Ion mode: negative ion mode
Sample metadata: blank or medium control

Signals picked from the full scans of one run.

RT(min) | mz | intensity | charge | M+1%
11.53 | 128.966 | 5.9e4 | - | -
11.53 | 388.031 | 5.4e4 | - | -
11.57 | 180.957 | 6.7e4 | - | -
11.57 | 139.050 | 5.9e4 | - | -
11.60 | 149.059 | 7.7e4 | - | -
11.60 | 238.869 | 7.0e4 | - | -
11.60 | 393.058 | 6.4e4 | - | -
11.64 | 240.869 | 1.0e5 | - | -
11.64 | 297.152 | 7.2e4 | - | -
11.64 | 172.014 | 6.3e4 | - | -
11.64 | 237.870 | 6.0e4 | - | -
11.67 | 136.009 | 1.0e5 | - | -
11.67 | 124.994 | 8.7e4 | - | -
11.67 | 155.070 | 6.7e4 | - | -
11.67 | 255.026 | 6.4e4 | - | -
11.67 | 162.029 | 5.3e4 | - | -
11.67 | 160.075 | 4.2e4 | - | -
11.70 | 90.026 | 9.2e4 | - | -
11.70 | 220.010 | 8.8e4 | - | -
11.70 | 297.242 | 7.9e4 | - | -
11.70 | 119.000 | 6.4e4 | - | -
11.70 | 286.021 | 4.6e4 | - | -
11.73 | 105.018 | 1.6e5 | - | -
11.73 | 194.018 | 1.4e5 | - | -
11.73 | 122.992 | 8.6e4 | - | -
11.73 | 170.017 | 8.3e4 | - | -
11.73 | 266.021 | 8.2e4 | - | -
11.73 | 278.014 | 7.7e4 | - | -
11.73 | 198.041 | 7.6e4 | - | -
11.73 | 330.027 | 6.3e4 | - | -
11.73 | 390.047 | 5.3e4 | - | -
11.73 | 111.044 | 5.1e4 | - | -
11.73 | 142.003 | 4.9e4 | - | -
11.73 | 127.050 | 4.4e4 | - | -
11.80 | 149.987 | 1.2e5 | - | -
11.80 | 124.993 | 1.0e5 | - | -
11.80 | 281.042 | 6.7e4 | - | -
11.83 | 118.007 | 7.1e4 | - | -
11.83 | 116.958 | 6.8e4 | - | -
11.83 | 200.910 | 6.7e4 | - | -
11.83 | 185.028 | 6.1e4 | - | -
11.83 | 278.248 | 5.3e4 | - | -
11.87 | 224.929 | 9.1e4 | - | -
11.87 | 92.024 | 6.5e4 | - | -
11.87 | 333.026 | 6.3e4 | - | -
11.87 | 168.101 | 6.1e4 | - | -
11.87 | 140.964 | 5.6e4 | - | -
11.87 | 71.012 | 4.9e4 | - | -
11.87 | 154.049 | 4.5e4 | - | -
11.94 | 150.001 | 1.7e5 | - | -
11.94 | 126.008 | 7.6e4 | - | -
11.94 | 160.060 | 6.9e4 | - | -
11.94 | 171.013 | 6.1e4 | - | -
11.94 | 198.013 | 4.4e4 | - | -
11.97 | 114.950 | 6.7e4 | - | -
11.97 | 156.101 | 5.7e4 | - | -
11.97 | 130.057 | 5.5e4 | - | -
11.97 | 321.036 | 4.9e4 | - | -
11.97 | 173.044 | 4.6e4 | - | -
11.97 | 261.029 | 4.0e4 | - | -
11.97 | 221.030 | 4.0e4 | - | -
12.00 | 83.012 | 8.5e4 | - | -
12.00 | 328.021 | 7.2e4 | - | -
12.00 | 240.999 | 5.7e4 | - | -
12.00 | 114.935 | 5.7e4 | - | -
12.00 | 343.032 | 5.7e4 | - | -
12.00 | 99.007 | 5.6e4 | - | -
12.04 | 127.039 | 8.5e4 | - | -
12.04 | 290.042 | 6.9e4 | - | -
12.04 | 169.122 | 5.2e4 | - | -
12.04 | 297.151 | 4.4e4 | - | -
12.07 | 118.040 | 6.4e4 | - | -
12.07 | 278.042 | 6.1e4 | - | -
12.07 | 140.034 | 6.0e4 | - | -
12.07 | 378.073 | 4.9e4 | - | -
12.11 | 131.011 | 9.0e4 | - | -
12.11 | 248.079 | 6.0e4 | - | -
12.14 | 396.024 | 9.1e4 | - | -
12.14 | 222.028 | 6.1e4 | - | -
12.17 | 125.096 | 6.0e4 | - | -
12.21 | 186.932 | 1.3e5 | - | -
12.21 | 225.023 | 5.8e4 | - | -
12.21 | 138.054 | 4.3e4 | - | -
12.24 | 111.936 | 9.1e4 | - | -
12.24 | 202.012 | 8.3e4 | - | -
12.24 | 139.050 | 6.0e4 | - | -
12.24 | 368.054 | 5.8e4 | - | -
12.24 | 181.023 | 5.3e4 | - | -
12.24 | 273.089 | 5.2e4 | - | -
12.24 | 189.004 | 4.4e4 | - | -
12.28 | 204.016 | 1.6e5 | - | -
12.28 | 156.942 | 1.0e5 | - | -
12.28 | 136.941 | 1.0e5 | - | -
12.28 | 201.112 | 8.8e4 | - | -
12.28 | 305.032 | 7.6e4 | - | -
12.28 | 356.063 | 6.0e4 | - | -
12.31 | 206.030 | 7.4e4 | - | -
12.31 | 172.105 | 7.1e4 | - | -
12.31 | 159.001 | 6.6e4 | - | -
12.31 | 128.966 | 6.4e4 | - | -
12.31 | 198.013 | 4.6e4 | - | -
12.34 | 136.039 | 7.7e4 | - | -
12.34 | 261.028 | 5.6e4 | - | -
12.38 | 118.007 | 7.4e4 | - | -
12.38 | 192.004 | 7.1e4 | - | -
12.38 | 309.027 | 5.7e4 | - | -
12.38 | 174.505 | 5.6e4 | - | -
12.38 | 203.029 | 5.4e4 | - | -
12.38 | 126.018 | 5.3e4 | - | -
12.38 | 128.011 | 5.2e4 | - | -
12.38 | 221.020 | 5.0e4 | - | -
12.38 | 189.023 | 4.9e4 | - | -
12.38 | 264.035 | 4.0e4 | - | -
12.42 | 131.992 | 8.7e4 | - | -
12.42 | 330.027 | 6.1e4 | - | -
12.42 | 193.025 | 5.8e4 | - | -
12.42 | 164.001 | 5.6e4 | - | -
12.45 | 184.060 | 6.3e4 | - | -
12.45 | 301.010 | 6.2e4 | - | -
12.45 | 225.024 | 5.7e4 | - | -
12.45 | 328.021 | 5.5e4 | - | -
12.45 | 231.999 | 5.1e4 | - | -
12.48 | 406.900 | 1.5e5 | - | -
12.48 | 141.936 | 9.8e4 | - | -
12.48 | 180.988 | 6.0e4 | - | -
12.48 | 148.960 | 5.2e4 | - | -
12.48 | 187.132 | 3.8e4 | - | -
12.51 | 198.041 | 9.8e4 | - | -
12.51 | 409.053 | 6.2e4 | - | -
12.51 | 162.029 | 6.0e4 | - | -
12.51 | 237.004 | 4.6e4 | - | -
12.51 | 112.014 | 4.4e4 | - | -
12.51 | 99.007 | 4.4e4 | - | -
12.54 | 194.019 | 1.3e5 | - | -
12.54 | 253.018 | 5.4e4 | - | -
12.54 | 124.002 | 5.2e4 | - | -
12.58 | 112.050 | 7.0e4 | - | -
12.58 | 129.029 | 6.1e4 | - | -
12.58 | 102.008 | 5.9e4 | - | -
12.58 | 88.047 | 5.4e4 | - | -
12.58 | 297.152 | 5.3e4 | - | -
12.61 | 124.993 | 9.5e4 | - | -
12.61 | 117.927 | 7.9e4 | - | -
12.61 | 260.042 | 4.5e4 | - | -
12.61 | 111.044 | 4.5e4 | - | -
12.61 | 239.128 | 3.5e4 | - | -
12.64 | 194.904 | 1.4e5 | - | -
12.64 | 100.987 | 8.1e4 | - | -
12.64 | 248.079 | 8.0e4 | - | -
12.64 | 237.090 | 5.8e4 | - | -
12.64 | 149.008 | 5.6e4 | - | -
12.64 | 309.027 | 5.4e4 | - | -
12.64 | 130.057 | 4.3e4 | - | -
12.64 | 165.054 | 4.2e4 | - | -
12.64 | 200.028 | 4.1e4 | - | -
12.68 | 200.911 | 5.8e4 | - | -
12.68 | 242.175 | 4.6e4 | - | -
12.71 | 343.032 | 6.9e4 | - | -
12.71 | 329.287 | 5.8e4 | - | -
12.71 | 281.267 | 4.8e4 | - | -
12.75 | 138.942 | 8.4e4 | - | -
12.75 | 162.955 | 4.2e4 | - | -
12.78 | 163.060 | 7.7e4 | - | -
12.78 | 93.000 | 5.5e4 | - | -
12.78 | 118.040 | 4.9e4 | - | -
12.78 | 168.040 | 4.4e4 | - | -
12.82 | 228.931 | 6.3e4 | - | -
12.85 | 147.029 | 4.5e4 | - | -
12.88 | 172.097 | 4.9e4 | - | -
12.88 | 160.948 | 4.8e4 | - | -
12.91 | 208.015 | 9.7e4 | - | -
12.91 | 268.070 | 5.9e4 | - | -
12.95 | 181.998 | 5.2e4 | - | -
12.95 | 134.960 | 4.9e4 | - | -
12.95 | 127.050 | 3.6e4 | - | -
12.98 | 183.998 | 8.1e4 | - | -
12.98 | 107.049 | 6.1e4 | - | -
12.98 | 142.086 | 5.7e4 | - | -
12.98 | 173.044 | 5.5e4 | - | -
12.98 | 278.042 | 4.8e4 | - | -
12.98 | 241.047 | 4.4e4 | - | -
12.98 | 149.984 | 4.3e4 | - | -
13.01 | 118.040 | 6.4e4 | - | -
13.01 | 141.029 | 4.3e4 | - | -
13.01 | 78.958 | 3.5e4 | - | -
13.05 | 316.042 | 8.7e4 | - | -
13.05 | 138.942 | 6.5e4 | - | -
13.05 | 352.041 | 5.4e4 | - | -
13.05 | 243.024 | 5.1e4 | - | -
13.05 | 211.025 | 4.9e4 | - | -
13.05 | 116.042 | 4.7e4 | - | -
13.09 | 150.000 | 1.7e5 | - | -
13.09 | 177.091 | 7.3e4 | - | -
13.09 | 239.058 | 6.5e4 | - | -
13.09 | 231.999 | 6.3e4 | - | -
13.09 | 71.012 | 6.0e4 | - | -
13.09 | 198.013 | 5.6e4 | - | -
13.09 | 145.122 | 5.6e4 | - | -
13.09 | 124.002 | 5.5e4 | - | -
13.09 | 126.008 | 5.1e4 | - | -
